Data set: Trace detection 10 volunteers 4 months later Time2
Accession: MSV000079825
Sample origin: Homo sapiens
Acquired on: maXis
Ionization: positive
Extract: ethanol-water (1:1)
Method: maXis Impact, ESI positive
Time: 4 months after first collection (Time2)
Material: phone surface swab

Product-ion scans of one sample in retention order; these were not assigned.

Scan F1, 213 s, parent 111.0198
79.0155[100%],
88.0220[82%],
91.0071[40%],
91.0223[40%],
96.0084[43%],
97.0301[45%],
100.0138[36%],
101.0125[76%],
102.0302[55%],
109.0181[41%]

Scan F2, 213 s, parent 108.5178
89.5115[30%],
96.5142[30%],
97.5296[38%],
98.5119[100%],
104.0382[9%],
106.5377[25%]

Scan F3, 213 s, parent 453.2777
211.0817[27%],
228.1280[26%],
231.0380[26%],
292.1767[33%],
313.2082[25%],
353.2021[41%],
417.0996[27%],
450.7690[27%],
451.2581[62%],
453.2799[100%]

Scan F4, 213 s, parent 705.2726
181.0476[100%],
182.0507[32%],
243.0235[23%],
319.1178[35%],
343.1039[60%],
361.1495[24%],
383.1148[24%],
489.1019[23%],
526.0643[25%],
639.4005[26%]

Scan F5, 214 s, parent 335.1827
109.0627[26%],
129.0539[26%],
161.1050[26%],
236.1266[26%],
255.2039[25%],
256.1363[27%],
293.1743[24%],
305.1284[32%],
333.1591[28%],
335.1847[100%]

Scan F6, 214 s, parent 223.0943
109.0607[53%],
141.9633[47%],
173.0837[45%],
177.0678[64%],
186.0208[50%],
191.0873[44%],
203.1001[56%],
204.0826[52%],
207.1819[68%],
223.0904[100%]

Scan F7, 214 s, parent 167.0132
122.0612[32%],
125.9858[100%],
134.0021[36%],
143.9944[48%],
144.0155[34%],
149.0403[41%],
153.0023[51%],
158.0805[38%],
159.0729[37%],
162.0072[33%]

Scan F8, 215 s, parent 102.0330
79.0173[67%],
84.9576[6%],
86.9895[3%],
88.0234[100%],
91.0243[14%],
91.0850[5%],
96.9840[7%],
97.0294[23%],
100.0387[9%],
102.0322[7%]

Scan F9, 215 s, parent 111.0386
79.0179[74%],
79.9933[23%],
88.0246[45%],
95.9539[22%],
97.0076[21%],
97.0281[100%],
99.0232[16%],
100.0296[23%],
106.0105[18%],
109.0420[20%]

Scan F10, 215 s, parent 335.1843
127.1102[30%],
167.0884[31%],
178.1023[31%],
210.0479[30%],
261.1261[31%],
261.1487[31%],
278.1037[35%],
301.0782[31%],
325.1402[39%],
335.1838[100%]

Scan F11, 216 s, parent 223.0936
141.9583[100%],
180.9877[87%],
181.9877[83%],
191.1232[87%],
198.1392[87%],
200.1415[100%],
202.1059[97%],
207.0990[96%],
213.0870[88%],
220.0814[96%]

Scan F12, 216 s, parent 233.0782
129.0744[51%],
171.1387[64%],
177.0971[52%],
185.0613[52%],
210.1056[60%],
215.0617[60%],
215.1259[54%],
221.0745[56%],
225.0993[52%],
233.0768[100%]
